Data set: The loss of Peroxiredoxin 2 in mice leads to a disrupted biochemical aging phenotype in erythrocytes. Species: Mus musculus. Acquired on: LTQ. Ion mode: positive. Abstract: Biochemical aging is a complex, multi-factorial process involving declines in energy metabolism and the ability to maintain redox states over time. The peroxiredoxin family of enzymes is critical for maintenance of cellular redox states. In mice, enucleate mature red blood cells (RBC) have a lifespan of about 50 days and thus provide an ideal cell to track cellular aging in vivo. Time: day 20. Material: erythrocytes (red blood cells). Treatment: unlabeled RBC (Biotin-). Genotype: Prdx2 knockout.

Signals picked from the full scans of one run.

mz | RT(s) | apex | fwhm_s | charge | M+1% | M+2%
104.2 | 309 | 3.7e4 | 3 | - | - | -
464.2 | 309 | 3.2e4 | 2 | - | - | -
838.1 | 309 | 2.8e4 | 4 | - | - | -
374.3 | 309 | 2.5e4 | 3 | - | - | -
800.7 | 309 | 2.5e4 | 3 | - | - | -
740.4 | 309 | 2.4e4 | 5 | - | - | -
463.4 | 309 | 2.2e4 | 5 | - | - | -
555.3 | 309 | 2.2e4 | 4 | - | - | -
296.1 | 309 | 2.2e4 | 6 | - | - | -
486.3 | 309 | 2.1e4 | 3 | - | - | -
875.1 | 309 | 1.9e4 | 2 | - | - | -
139.1 | 309 | 1.5e4 | 2 | - | - | -
582.6 | 309 | 1.5e4 | 3 | - | - | -
457.3 | 309 | 1.5e4 | 9 | - | - | -
501.4 | 309 | 1.4e4 | 6 | - | - | -
583.5 | 309 | 1.2e4 | 3 | - | - | -
513.4 | 309 | 1.2e4 | 3 | - | - | -
409.2 | 309 | 8.7e4 | 2 | - | - | -
410.2 | 309 | 7.2e4 | 3 | - | - | -
434.5 | 309 | 6.8e4 | 3 | - | - | -
477.8 | 309 | 6.5e4 | 4 | - | - | -
388.3 | 309 | 6.1e4 | 3 | - | - | -
718.3 | 309 | 5.7e4 | 4 | 1 | 43 | 24
836.0 | 309 | 4.3e4 | 10 | - | - | -
520.2 | 309 | 3.6e4 | 3 | 1 | 44 | -
760.6 | 309 | 3.3e4 | 4 | - | - | -
370.4 | 309 | 3.3e4 | 4 | - | - | -
742.3 | 309 | 3.1e4 | 3 | - | - | -
587.2 | 309 | 2.7e4 | 2 | - | - | -
646.3 | 309 | 2.2e4 | 3 | 1 | 63 | -
754.7 | 309 | 2.1e4 | 5 | - | - | -
624.3 | 309 | 1.9e4 | 3 | - | - | -
462.2 | 309 | 1.8e4 | 9 | - | - | -
630.3 | 309 | 1.8e4 | 7 | - | - | -
467.3 | 309 | 1.8e4 | 8 | - | - | -
636.5 | 309 | 1.7e4 | 3 | - | - | -
598.9 | 309 | 1.6e4 | 3 | - | - | -
364.1 | 309 | 8.7e4 | 2 | 1 | 37 | -
668.8 | 309 | 6.4e4 | 3 | - | - | -
700.1 | 309 | 5.7e4 | 2 | - | - | -
259.2 | 309 | 5.3e4 | 3 | - | - | -
328.2 | 309 | 5.2e4 | 3 | - | - | -
331.1 | 309 | 4.5e4 | 3 | - | - | -
314.2 | 309 | 3.7e4 | 5 | - | - | -
211.2 | 309 | 3.6e4 | 10 | - | - | -
334.2 | 309 | 3.3e4 | 3 | - | - | -
792.2 | 309 | 2.8e4 | 4 | - | - | -
693.0 | 309 | 2.8e4 | 1 | - | - | -
673.4 | 309 | 2.2e4 | 4 | - | - | -
652.3 | 309 | 2.0e4 | 3 | - | - | -
756.5 | 309 | 1.9e4 | 4 | - | - | -
676.5 | 310 | 9.3e4 | 3 | 1 | 60 | -
536.8 | 310 | 9.1e4 | 2 | - | - | -
319.3 | 310 | 8.2e4 | 2 | - | - | -
275.4 | 310 | 7.9e4 | 3 | - | - | -
538.5 | 310 | 7.7e4 | 2 | - | - | -
478.8 | 310 | 7.6e4 | 2 | - | - | -
671.8 | 310 | 5.8e4 | 2 | 1 | 54 | -
288.2 | 310 | 5.7e4 | 2 | - | - | -
320.1 | 310 | 5.0e4 | 2 | - | - | -
478.2 | 310 | 4.0e4 | 3 | - | - | -
621.5 | 310 | 3.7e4 | 2 | - | - | -
351.0 | 310 | 3.2e4 | 2 | - | - | -
333.2 | 310 | 3.1e4 | 3 | - | - | -
540.2 | 310 | 2.5e4 | 5 | - | - | -
318.1 | 310 | 2.5e4 | 6 | - | - | -
506.4 | 310 | 2.5e4 | 3 | - | - | -
681.3 | 310 | 2.1e4 | 3 | - | - | -
526.0 | 310 | 2.0e4 | 3 | - | - | -
862.5 | 310 | 1.8e4 | 6 | - | - | -
557.7 | 310 | 1.5e4 | 3 | - | - | -
786.4 | 310 | 5.8e4 | 3 | 1 | 51 | -
816.4 | 310 | 3.9e4 | 2 | - | - | -
744.3 | 310 | 3.8e4 | 2 | - | - | -
504.5 | 310 | 3.3e4 | 5 | - | - | -
523.3 | 310 | 2.8e4 | 2 | - | - | -
512.4 | 310 | 2.7e4 | 3 | - | - | -
904.0 | 310 | 2.6e4 | 3 | 1 | 73 | -
525.2 | 310 | 2.6e4 | 3 | - | - | -
509.7 | 310 | 1.8e4 | 3 | - | - | -
398.2 | 311 | 8.2e4 | 2 | - | - | -
755.5 | 311 | 3.7e4 | 3 | - | - | -
745.4 | 311 | 3.0e4 | 2 | - | - | -
663.6 | 311 | 2.5e4 | 3 | - | - | -
368.3 | 311 | 9.0e4 | 5 | - | - | -
472.2 | 311 | 7.0e4 | 2 | 1 | 49 | 19
175.1 | 311 | 5.8e4 | 2 | - | - | -
350.4 | 311 | 5.6e4 | 4 | - | - | -
787.2 | 311 | 2.0e4 | 3 | - | - | -
532.2 | 311 | 1.9e4 | 3 | - | - | -
477.4 | 311 | 6.2e4 | 2 | - | - | -
465.3 | 311 | 4.2e4 | 2 | - | - | -
468.2 | 311 | 3.8e4 | 5 | - | - | -
788.6 | 311 | 2.6e4 | 6 | - | - | -
757.6 | 311 | 2.4e4 | 2 | - | - | -
363.3 | 312 | 8.8e4 | 5 | 1 | 25 | -
741.1 | 312 | 6.5e4 | 2 | - | - | -
458.2 | 312 | 5.3e4 | 4 | - | - | -
339.3 | 312 | 4.2e4 | 2 | - | - | -
460.0 | 312 | 4.1e4 | 2 | - | - | -
666.3 | 312 | 3.2e4 | 7 | - | - | -
802.6 | 312 | 3.0e4 | 4 | - | - | -
591.4 | 312 | 2.8e4 | 15 | - | - | -
725.1 | 312 | 2.5e4 | 2 | - | - | -
643.7 | 312 | 2.0e4 | 3 | - | - | -
831.8 | 312 | 1.7e4 | 3 | - | - | -
768.4 | 312 | 7.8e4 | 3 | 1 | 68 | -
667.0 | 312 | 6.3e4 | 3 | - | - | -
466.1 | 312 | 5.0e4 | 10 | - | - | -
344.2 | 312 | 4.8e4 | 4 | - | - | -
752.6 | 312 | 4.4e4 | 3 | - | - | -
799.3 | 312 | 4.0e4 | 3 | - | - | -
716.3 | 312 | 3.3e4 | 4 | - | - | -
644.3 | 312 | 3.1e4 | 4 | - | - | -
569.2 | 312 | 2.8e4 | 2 | - | - | -
351.4 | 312 | 2.7e4 | 4 | - | - | -
738.5 | 312 | 2.5e4 | 6 | - | - | -
737.0 | 312 | 2.1e4 | 4 | - | - | -
707.7 | 312 | 1.9e4 | 2 | - | - | -
617.2 | 312 | 1.4e4 | 3 | - | - | -
382.3 | 312 | 8.0e4 | 3 | - | - | -
792.5 | 312 | 6.8e4 | 2 | - | - | -
381.3 | 312 | 4.6e4 | 3 | - | - | -
317.2 | 312 | 2.9e4 | 13 | - | - | -
282.2 | 312 | 2.5e4 | 7 | - | - | -
678.5 | 312 | 2.0e4 | 5 | - | - | -
773.8 | 312 | 2.0e4 | 4 | - | - | -
875.4 | 312 | 1.7e4 | 2 | - | - | -
687.1 | 312 | 1.5e4 | 2 | - | - | -
281.2 | 313 | 4.8e4 | 2 | - | - | -
160.3 | 313 | 3.4e4 | 5 | - | - | -
191.1 | 313 | 3.2e4 | 4 | - | - | -
729.2 | 313 | 2.1e4 | 5 | - | - | -
449.3 | 313 | 2.0e4 | 1 | - | - | -
235.3 | 313 | 5.1e4 | 3 | - | - | -
690.4 | 313 | 4.4e4 | 3 | - | - | -
782.6 | 313 | 3.9e4 | 4 | - | - | -
408.6 | 313 | 3.7e4 | 4 | - | - | -
808.3 | 313 | 3.7e4 | 9 | - | - | -
724.5 | 313 | 3.6e4 | 4 | - | - | -
164.3 | 313 | 3.1e4 | 2 | - | - | -
236.2 | 313 | 2.8e4 | 5 | - | - | -
837.3 | 313 | 2.6e4 | 3 | - | - | -
581.4 | 313 | 2.4e4 | 3 | - | - | -
545.5 | 313 | 2.3e4 | 3 | - | - | -
772.5 | 313 | 2.0e4 | 2 | - | - | -
220.2 | 313 | 1.9e4 | 7 | - | - | -
679.5 | 313 | 1.9e4 | 2 | - | - | -
755.9 | 313 | 1.8e4 | 3 | - | - | -
222.3 | 313 | 1.8e4 | 2 | - | - | -
872.6 | 313 | 1.7e4 | 4 | - | - | -
601.4 | 313 | 1.7e4 | 5 | - | - | -
612.1 | 313 | 1.7e4 | 2 | - | - | -
605.5 | 313 | 1.3e4 | 2 | - | - | -
810.9 | 314 | 7.8e4 | 4 | - | - | -
207.2 | 314 | 3.7e4 | 3 | - | - | -
237.1 | 314 | 3.3e4 | 6 | - | - | -
524.1 | 314 | 2.5e4 | 6 | - | - | -
250.2 | 314 | 1.9e4 | 2 | - | - | -
672.7 | 314 | 3.2e4 | 3 | - | - | -
409.3 | 314 | 3.0e4 | 3 | - | - | -
211.2 | 314 | 2.7e4 | 5 | - | - | -
194.2 | 314 | 2.7e4 | 7 | - | - | -
480.2 | 314 | 2.6e4 | 2 | - | - | -
879.8 | 314 | 2.5e4 | 4 | - | - | -
373.4 | 314 | 2.4e4 | 3 | - | - | -
502.3 | 314 | 2.3e4 | 6 | - | - | -
485.1 | 314 | 2.1e4 | 5 | - | - | -
532.3 | 314 | 2.0e4 | 4 | - | - | -
549.7 | 314 | 1.9e4 | 6 | - | - | -
406.5 | 314 | 1.8e4 | 2 | - | - | -
909.5 | 314 | 1.6e4 | 5 | - | - | -
551.9 | 314 | 1.6e4 | 4 | - | - | -
570.3 | 314 | 1.6e4 | 3 | - | - | -
870.4 | 314 | 1.3e4 | 4 | - | - | -
828.3 | 314 | 5.1e4 | 3 | - | - | -
786.1 | 314 | 4.1e4 | 4 | - | - | -
265.2 | 314 | 4.0e4 | 3 | - | - | -
815.4 | 314 | 3.0e4 | 1 | - | - | -
568.3 | 314 | 2.1e4 | 4 | - | - | -
685.2 | 314 | 1.8e4 | 3 | - | - | -
291.2 | 315 | 8.1e4 | 2 | - | - | -
265.3 | 315 | 6.2e4 | 3 | 1 | 29 | -
263.2 | 315 | 3.8e4 | 4 | - | - | -
823.0 | 315 | 2.2e4 | 3 | - | - | -
637.7 | 315 | 2.2e4 | 6 | - | - | -
688.7 | 315 | 1.9e4 | 3 | - | - | -
541.1 | 315 | 1.4e4 | 2 | - | - | -
365.2 | 315 | 7.4e4 | 2 | - | - | -
806.4 | 315 | 6.1e4 | 3 | - | - | -
213.2 | 315 | 5.5e4 | 6 | - | - | -
805.4 | 315 | 3.7e4 | 3 | - | - | -
334.2 | 315 | 3.3e4 | 11 | - | - | -
124.1 | 315 | 3.0e4 | 20 | - | - | -
758.6 | 315 | 3.0e4 | 2 | - | - | -
225.2 | 315 | 2.7e4 | 14 | - | - | -
469.2 | 315 | 2.6e4 | 6 | - | - | -
233.4 | 315 | 2.5e4 | 3 | - | - | -
264.1 | 315 | 2.2e4 | 4 | - | - | -
732.3 | 315 | 2.1e4 | 4 | - | - | -
703.2 | 315 | 2.0e4 | 3 | - | - | -
595.2 | 315 | 1.9e4 | 2 | - | - | -
448.3 | 315 | 1.8e4 | 4 | - | - | -
704.4 | 315 | 1.7e4 | 2 | - | - | -
515.6 | 315 | 1.5e4 | 3 | - | - | -
825.7 | 316 | 9.3e4 | 2 | - | - | -
810.6 | 316 | 8.9e4 | 3 | - | - | -
826.6 | 316 | 8.1e4 | 2 | - | - | -
840.1 | 316 | 6.3e4 | 4 | - | - | -
838.6 | 316 | 6.1e4 | 5 | - | - | -
572.3 | 316 | 4.5e4 | 4 | - | - | -
573.3 | 316 | 3.0e4 | 5 | - | - | -
817.6 | 316 | 2.7e4 | 3 | - | - | -
240.2 | 316 | 2.6e4 | 5 | - | - | -
819.5 | 316 | 2.6e4 | 4 | - | - | -
296.2 | 316 | 2.5e4 | 4 | - | - | -
529.3 | 316 | 2.3e4 | 6 | - | - | -
783.7 | 316 | 1.6e4 | 4 | - | - | -
272.1 | 316 | 9.2e4 | 2 | - | - | -
277.2 | 316 | 4.5e4 | 2 | - | - | -
575.7 | 316 | 2.3e4 | 3 | - | - | -
592.3 | 316 | 1.8e4 | 3 | - | - | -
616.4 | 316 | 1.8e4 | 3 | - | - | -
675.4 | 316 | 1.3e4 | 2 | - | - | -
521.3 | 316 | 1.3e4 | 2 | - | - | -
634.5 | 316 | 1.3e4 | 4 | - | - | -
866.9 | 316 | 7.3e4 | 4 | 1 | 52 | -
328.4 | 316 | 6.1e4 | 3 | - | - | -
833.4 | 316 | 5.2e4 | 2 | - | - | -
760.9 | 316 | 4.9e4 | 2 | - | - | -
405.6 | 316 | 4.4e4 | 3 | - | - | -
788.4 | 316 | 4.4e4 | 4 | - | - | -
646.7 | 316 | 3.3e4 | 4 | - | - | -
831.5 | 316 | 3.0e4 | 2 | - | - | -
162.2 | 316 | 2.0e4 | 4 | - | - | -
773.1 | 316 | 2.0e4 | 4 | - | - | -
605.8 | 316 | 2.0e4 | 2 | - | - | -
604.3 | 316 | 1.7e4 | 6 | - | - | -
880.7 | 316 | 1.3e4 | 4 | - | - | -
336.3 | 317 | 8.1e4 | 4 | - | - | -
344.2 | 317 | 7.1e4 | 2 | - | - | -
757.9 | 317 | 6.5e4 | 2 | 1 | 35 | -
851.9 | 317 | 5.9e4 | 2 | - | - | -
576.7 | 317 | 2.5e4 | 4 | - | - | -
551.1 | 317 | 2.3e4 | 3 | - | - | -
499.5 | 317 | 2.1e4 | 6 | - | - | -
875.7 | 317 | 2.0e4 | 4 | - | - | -
696.1 | 317 | 1.7e4 | 2 | - | - | -
131.3 | 317 | 1.7e4 | 8 | - | - | -
613.0 | 317 | 1.7e4 | 3 | - | - | -
755.3 | 317 | 1.4e4 | 4 | - | - | -
227.2 | 317 | 7.8e4 | 3 | - | - | -
481.2 | 317 | 4.7e4 | 8 | - | - | -
483.0 | 317 | 4.1e4 | 4 | - | - | -
164.1 | 317 | 3.4e4 | 9 | - | - | -
694.3 | 317 | 1.9e4 | 2 | - | - | -
176.1 | 317 | 1.8e4 | 7 | - | - | -
891.3 | 317 | 1.6e4 | 3 | - | - | -
534.2 | 317 | 1.5e4 | 4 | - | - | -
437.1 | 318 | 8.0e4 | 8 | - | - | -
855.6 | 318 | 7.7e4 | 6 | - | - | -
839.2 | 318 | 5.5e4 | 5 | - | - | -
718.3 | 318 | 5.3e4 | 4 | - | - | -
802.4 | 318 | 4.0e4 | 4 | - | - | -
807.8 | 318 | 3.8e4 | 5 | - | - | -
578.6 | 318 | 3.5e4 | 3 | - | - | -
684.5 | 318 | 3.4e4 | 5 | - | - | -
873.7 | 318 | 3.4e4 | 4 | - | - | -
464.0 | 318 | 2.9e4 | 3 | - | - | -
707.5 | 318 | 2.4e4 | 9 | - | - | -
686.7 | 318 | 2.0e4 | 4 | - | - | -
190.1 | 318 | 1.9e4 | 7 | - | - | -
705.5 | 318 | 1.9e4 | 5 | - | - | -
706.6 | 318 | 1.8e4 | 5 | - | - | -
593.6 | 318 | 1.7e4 | 4 | - | - | -
525.6 | 318 | 1.6e4 | 3 | - | - | -
661.7 | 318 | 1.5e4 | 2 | - | - | -
867.3 | 318 | 7.3e4 | 3 | - | - | -
713.0 | 318 | 6.5e4 | 2 | - | - | -
713.8 | 318 | 5.1e4 | 2 | - | - | -
874.4 | 318 | 4.7e4 | 3 | - | - | -
701.9 | 318 | 4.6e4 | 2 | - | - | -
688.3 | 318 | 4.4e4 | 3 | - | - | -
878.5 | 318 | 4.2e4 | 3 | - | - | -
717.7 | 318 | 3.8e4 | 3 | - | - | -
294.2 | 318 | 3.5e4 | 3 | - | - | -
868.6 | 318 | 2.9e4 | 2 | - | - | -
635.3 | 318 | 2.7e4 | 3 | - | - | -
694.9 | 318 | 2.3e4 | 5 | - | - | -
461.8 | 318 | 2.1e4 | 4 | - | - | -
482.0 | 318 | 8.9e4 | 5 | - | - | -
408.2 | 318 | 4.8e4 | 11 | - | - | -
724.9 | 318 | 4.3e4 | 5 | - | - | -
731.9 | 318 | 3.8e4 | 4 | - | - | -
732.8 | 318 | 3.8e4 | 3 | - | - | -
692.4 | 318 | 3.7e4 | 2 | 1 | 52 | -
733.9 | 318 | 3.1e4 | 3 | - | - | -
579.9 | 318 | 2.7e4 | 2 | - | - | -
504.3 | 318 | 2.5e4 | 5 | - | - | -
583.2 | 318 | 2.4e4 | 3 | - | - | -
800.5 | 318 | 2.2e4 | 4 | - | - | -
653.2 | 318 | 1.9e4 | 6 | - | - | -
500.4 | 318 | 1.7e4 | 3 | - | - | -
530.3 | 318 | 1.7e4 | 6 | - | - | -
845.5 | 318 | 1.5e4 | 3 | - | - | -
799.3 | 318 | 1.5e4 | 2 | - | - | -
458.1 | 319 | 7.4e4 | 2 | 1 | 38 | 29
828.9 | 319 | 6.2e4 | 6 | - | - | -
724.0 | 319 | 5.5e4 | 5 | - | - | -
256.3 | 319 | 5.4e4 | 3 | - | - | -
374.2 | 319 | 4.8e4 | 2 | - | - | -
700.4 | 319 | 4.7e4 | 3 | - | - | -
315.2 | 319 | 4.5e4 | 10 | - | - | -
794.5 | 319 | 3.2e4 | 8 | - | - | -
542.1 | 319 | 3.0e4 | 3 | - | - | -
691.0 | 319 | 2.6e4 | 6 | - | - | -
781.4 | 319 | 2.2e4 | 2 | - | - | -
686.7 | 319 | 1.7e4 | 4 | - | - | -
847.6 | 319 | 1.6e4 | 4 | - | - | -
626.5 | 319 | 1.6e4 | 6 | - | - | -
132.2 | 319 | 1.6e4 | 8 | - | - | -
200.2 | 319 | 9.0e4 | 2 | - | - | -
574.3 | 319 | 7.5e4 | 2 | 1 | 40 | -
729.7 | 319 | 5.4e4 | 2 | 1 | 55 | -
740.4 | 319 | 5.2e4 | 2 | - | - | -
778.3 | 319 | 4.1e4 | 5 | - | - | -
735.0 | 319 | 3.5e4 | 4 | 1 | 60 | -
222.2 | 319 | 1.8e4 | 5 | - | - | -
727.4 | 320 | 9.3e4 | 2 | - | - | -
824.7 | 320 | 9.1e4 | 3 | - | - | -
823.5 | 320 | 8.9e4 | 3 | - | - | -
409.2 | 320 | 7.0e4 | 5 | - | - | -
850.4 | 320 | 6.7e4 | 2 | - | - | -
827.8 | 320 | 6.4e4 | 8 | - | - | -
840.9 | 320 | 6.2e4 | 3 | 1 | 75 | -
378.2 | 320 | 5.7e4 | 4 | - | - | -
390.2 | 320 | 5.4e4 | 6 | - | - | -
803.5 | 320 | 4.8e4 | 3 | - | - | -
837.3 | 320 | 4.0e4 | 4 | - | - | -
371.3 | 320 | 3.9e4 | 9 | - | - | -
820.6 | 320 | 3.0e4 | 5 | - | - | -
741.8 | 320 | 2.6e4 | 3 | - | - | -
570.1 | 320 | 2.3e4 | 2 | - | - | -
709.6 | 320 | 2.1e4 | 2 | - | - | -
844.3 | 320 | 2.0e4 | 2 | - | - | -
882.3 | 320 | 1.8e4 | 3 | - | - | -
792.3 | 320 | 9.2e4 | 11 | - | - | -
533.4 | 320 | 4.0e4 | 9 | - | - | -
796.4 | 320 | 4.0e4 | 11 | - | - | -
544.2 | 320 | 3.6e4 | 3 | - | - | -
784.7 | 320 | 3.1e4 | 5 | - | - | -
767.3 | 320 | 3.1e4 | 3 | - | - | -
589.9 | 320 | 3.1e4 | 7 | - | - | -
799.9 | 320 | 3.0e4 | 4 | - | - | -
617.6 | 320 | 2.7e4 | 3 | - | - | -
681.6 | 320 | 2.5e4 | 4 | - | - | -
610.4 | 320 | 2.4e4 | 3 | - | - | -
238.3 | 320 | 1.5e4 | 6 | - | - | -
887.0 | 320 | 1.3e4 | 2 | - | - | -
291.3 | 320 | 7.4e4 | 5 | - | - | -
286.2 | 320 | 4.8e4 | 10 | - | - | -
703.4 | 320 | 4.7e4 | 4 | - | - | -
746.3 | 320 | 4.3e4 | 4 | 1 | 34 | -
644.8 | 320 | 2.8e4 | 6 | - | - | -
523.6 | 320 | 2.8e4 | 3 | - | - | -
248.1 | 320 | 2.8e4 | 4 | - | - | -
616.5 | 320 | 2.7e4 | 3 | - | - | -
822.7 | 320 | 2.6e4 | 5 | - | - | -
160.3 | 320 | 2.6e4 | 3 | - | - | -
497.3 | 320 | 1.9e4 | 2 | - | - | -
756.3 | 321 | 6.6e4 | 5 | - | - | -
393.2 | 321 | 5.1e4 | 4 | - | - | -
809.1 | 321 | 4.9e4 | 2 | - | - | -
822.2 | 321 | 4.6e4 | 2 | - | - | -
759.3 | 321 | 4.6e4 | 7 | - | - | -
511.3 | 321 | 3.9e4 | 6 | - | - | -
510.2 | 321 | 3.4e4 | 7 | - | - | -
508.4 | 321 | 3.2e4 | 6 | - | - | -
739.3 | 321 | 3.0e4 | 7 | - | - | -
771.5 | 321 | 2.7e4 | 6 | - | - | -
760.0 | 321 | 2.5e4 | 5 | - | - | -
639.8 | 321 | 2.3e4 | 4 | - | - | -
678.4 | 321 | 2.2e4 | 4 | - | - | -
143.1 | 321 | 2.0e4 | 7 | - | - | -
756.7 | 321 | 6.1e4 | 3 | - | - | -
432.3 | 321 | 5.3e4 | 5 | - | - | -
210.2 | 321 | 4.3e4 | 6 | - | - | -
717.4 | 321 | 4.2e4 | 5 | - | - | -
716.3 | 321 | 3.4e4 | 3 | - | - | -
296.2 | 321 | 3.2e4 | 9 | - | - | -
467.3 | 321 | 3.2e4 | 6 | - | - | -
349.3 | 321 | 2.9e4 | 10 | - | - | -
714.7 | 321 | 1.9e4 | 3 | - | - | -
200.9 | 322 | 8.4e4 | 10 | - | - | -
438.1 | 322 | 8.2e4 | 3 | - | - | -
798.5 | 322 | 5.1e4 | 5 | - | - | -
168.1 | 322 | 4.4e4 | 24 | - | - | -
461.2 | 322 | 4.0e4 | 6 | - | - | -
770.5 | 322 | 2.7e4 | 8 | - | - | -
651.4 | 322 | 2.6e4 | 3 | - | - | -
